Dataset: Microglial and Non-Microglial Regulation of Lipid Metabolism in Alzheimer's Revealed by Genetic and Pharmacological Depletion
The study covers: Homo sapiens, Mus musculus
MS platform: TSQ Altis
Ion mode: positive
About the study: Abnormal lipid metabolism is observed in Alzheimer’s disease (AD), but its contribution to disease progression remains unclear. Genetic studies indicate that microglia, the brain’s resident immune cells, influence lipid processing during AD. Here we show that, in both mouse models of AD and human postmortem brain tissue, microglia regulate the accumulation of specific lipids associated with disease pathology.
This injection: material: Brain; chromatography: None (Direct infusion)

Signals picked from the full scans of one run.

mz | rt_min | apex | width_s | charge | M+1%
500.4 | 0.03 | 5.5e5 | 12 | - | -
563.1 | 0.03 | 3.2e5 | 2 | - | -
567.8 | 0.08 | 3.6e5 | 4 | - | -
732.9 | 0.09 | 3.8e5 | 3 | - | -
600.5 | 0.09 | 2.8e5 | 4 | - | -
575.8 | 0.10 | 5.0e5 | 6 | - | -
807.7 | 0.12 | 5.0e5 | 4 | - | -
638.8 | 0.12 | 4.6e5 | 5 | - | -
535.9 | 0.12 | 3.6e5 | 10 | - | -
601.7 | 0.12 | 3.5e5 | 2 | - | -
861.3 | 0.12 | 2.9e5 | 16 | - | -
650.0 | 0.13 | 6.1e5 | 6 | - | -
823.6 | 0.13 | 5.1e5 | 7 | - | -
599.8 | 0.13 | 4.7e5 | 6 | - | -
786.3 | 0.13 | 4.0e5 | 5 | - | -
839.1 | 0.13 | 3.4e5 | 8 | - | -
779.7 | 0.13 | 6.3e5 | 4 | - | -
572.1 | 0.13 | 4.4e5 | 7 | - | -
685.6 | 0.13 | 3.7e5 | 10 | - | -
582.1 | 0.13 | 3.6e5 | 6 | - | -
671.9 | 0.13 | 3.0e5 | 3 | - | -
934.9 | 0.13 | 2.9e5 | 7 | 1 | 80
536.8 | 0.14 | 6.4e5 | 5 | - | -
528.2 | 0.14 | 5.7e5 | 31 | - | -
566.7 | 0.14 | 5.0e5 | 6 | - | -
860.5 | 0.14 | 3.5e5 | 12 | - | -
620.3 | 0.14 | 3.5e5 | 16 | - | -
586.6 | 0.14 | 3.0e5 | 7 | - | -
985.0 | 0.14 | 3.0e5 | 3 | - | -
688.8 | 0.14 | 2.9e5 | 12 | - | -
934.2 | 0.14 | 2.8e5 | 8 | - | -
567.4 | 0.15 | 1.1e6 | 7 | - | -
877.6 | 0.15 | 6.4e5 | 3 | - | -
989.9 | 0.15 | 3.6e5 | 7 | - | -
642.9 | 0.15 | 2.9e5 | 6 | - | -
508.8 | 0.16 | 6.6e5 | 3 | - | -
620.9 | 0.16 | 4.6e5 | 6 | - | -
830.8 | 0.16 | 4.4e5 | 4 | - | -
735.0 | 0.16 | 4.3e5 | 5 | - | -
648.8 | 0.16 | 3.7e5 | 5 | - | -
